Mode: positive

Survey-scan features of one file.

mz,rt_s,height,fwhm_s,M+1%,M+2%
488.385,1020,7.0e1,7,-,-
266.163,1020,6.1e1,3,-,-
541.526,1020,5.6e1,11,-,-
733.525,1020,4.9e1,4,-,-
431.313,1020,4.2e1,3,-,-
678.635,1020,1.3e2,8,-,-
226.176,1020,1.1e2,4,-,-
545.433,1020,1.1e2,10,-,-
555.421,1020,9.4e1,9,-,-
659.493,1020,9.2e1,5,-,-
688.637,1020,7.7e1,8,-,-
384.332,1020,7.3e1,6,-,-
193.153,1020,7.2e1,4,-,-
383.324,1020,5.1e1,4,-,-
514.505,1020,5.0e1,4,-,-
477.391,1021,1.0e2,11,-,-
467.398,1021,9.9e1,5,-,-
447.344,1021,9.8e1,2,-,-
322.303,1021,9.0e1,3,-,-
250.170,1021,8.6e1,4,-,-
211.163,1021,6.2e1,3,-,-
175.145,1021,6.0e1,3,-,-
458.340,1021,5.1e1,4,-,-
796.637,1021,4.7e1,7,-,-
547.464,1021,1.3e2,22,-,-
503.394,1021,1.3e2,8,-,-
530.429,1021,1.3e2,4,-,-
509.456,1021,1.2e2,6,-,-
581.548,1021,1.1e2,26,-,-
699.571,1021,1.1e2,5,-,-
668.569,1021,1.0e2,5,-,-
696.570,1021,7.8e1,4,-,-
788.569,1021,7.6e1,9,-,-
661.612,1021,7.4e1,4,-,-
435.351,1021,7.3e1,17,-,-
663.621,1021,6.7e1,8,-,-
403.288,1021,6.4e1,30,-,-
689.492,1021,5.2e1,3,-,-
499.475,1021,4.3e1,3,-,-
427.294,1021,3.8e1,4,-,-
